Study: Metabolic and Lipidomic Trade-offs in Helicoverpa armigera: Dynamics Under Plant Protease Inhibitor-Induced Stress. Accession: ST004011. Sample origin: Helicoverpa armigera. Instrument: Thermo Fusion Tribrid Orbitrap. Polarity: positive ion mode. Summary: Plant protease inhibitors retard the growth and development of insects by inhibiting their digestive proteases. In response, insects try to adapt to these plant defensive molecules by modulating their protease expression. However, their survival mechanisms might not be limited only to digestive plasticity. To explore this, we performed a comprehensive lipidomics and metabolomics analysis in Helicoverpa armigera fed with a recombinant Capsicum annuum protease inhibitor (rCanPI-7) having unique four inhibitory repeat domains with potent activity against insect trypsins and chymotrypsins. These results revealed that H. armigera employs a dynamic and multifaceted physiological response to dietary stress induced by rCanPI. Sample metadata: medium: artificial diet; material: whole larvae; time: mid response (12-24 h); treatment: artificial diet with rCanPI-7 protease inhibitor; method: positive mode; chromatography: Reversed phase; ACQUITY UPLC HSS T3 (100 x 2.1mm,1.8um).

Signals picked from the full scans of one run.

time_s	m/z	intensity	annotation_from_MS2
300	428.371	8.2e6
301	427.301	3.9e6
311	546.350	3.8e6
312	524.368	1.3e7	C26H55NO7P+
312	482.321	1.4e6
314	601.368	2.4e6
316	596.412	1.5e6
322	563.346	3.4e6
333	428.407	1.0e7
336	353.264	2.1e6
343	532.397	6.0e6	C32H54NO5+
343	437.339	4.4e6
343	560.428	1.6e6
345	455.349	4.1e6
349	537.352	4.3e6
354	523.373	2.7e7
354	423.360	2.3e7
354	539.347	3.7e6
354	640.475	2.6e6
354	545.428	2.0e6
354	501.391	1.8e6	C32H53O4+
354	379.280	1.5e6
356	441.370	7.4e6	C30H49O2+
356	405.349	5.0e6
356	518.418	2.6e6	C32H56NO4+
358	546.449	1.5e6
360	624.480	1.8e6
395	565.361	1.9e6
410	456.402	2.0e6	C27H54NO4+
411	455.332	3.3e6
411	814.555	1.8e6
413	703.522	1.3e6
428	816.570	3.8e6
428	838.552	2.3e6
430	357.313	1.1e7
430	439.315	6.4e6	C27H44NaO3+
430	339.302	3.5e6
432	434.360	2.3e7
433	456.438	2.4e7
441	381.295	1.7e6
450	703.522	1.4e6
459	818.586	1.5e6
463	391.282	1.8e6
463	925.514	1.6e6
477	796.544	2.8e6
479	798.559	3.1e6	C44H81NO9P+
486	528.495	2.2e6
503	484.470	1.2e8	C30H62NO3+
509	615.456	4.6e6	C36H64NaO6+
509	610.500	3.7e6
509	705.537	2.3e6
509	617.472	2.3e6
509	632.391	2.0e6
509	666.526	2.0e6
509	575.463	1.8e6
509	484.454	1.8e6
509	727.519	1.5e6
509	932.619	1.4e6
509	591.456	1.3e6
511	668.542	2.3e6
514	675.672	1.2e7	C44H87N2O2+
516	934.635	3.6e7
516	338.339	9.1e6
516	360.321	1.6e6
518	939.589	6.8e6
522	673.497	3.8e6
524	431.176	3.2e7
524	707.553	1.5e6
525	798.560	5.6e6	C44H81NO9P+
525	800.576	2.6e6
535	381.370	3.6e6
535	482.360	1.6e6
538	687.527	1.1e7
538	709.508	1.5e6
540	556.527	2.8e6	C34H70NO4+
544	612.516	2.5e6
551	736.487	1.9e6	C41H71NO8P+
553	502.422	1.3e7	C32H56NO3+
553	425.375	1.6e6
553	617.472	1.4e6	C36H66NaO6+
555	778.534	1.2e7	C44H76NO8P [M+H]+
555	507.378	3.6e6
559	649.498	1.3e6
563	556.527	4.7e6
563	675.513	4.6e6
564	800.575	6.1e6
564	670.558	1.4e6
564	876.555	1.2e6
566	774.560	1.5e6
568	599.461	3.1e6
568	559.469	2.7e6
568	655.487	1.8e6
570	673.524	6.0e6	C37H73N2O6P [M+H]+
570	577.479	1.8e6
578	663.527	7.4e6	C39H71N2O6+
578	728.518	4.5e6	C40H75NO8P+
578	653.471	2.8e6
578	512.476	2.0e6
578	648.516	1.6e6
578	600.464	1.5e6
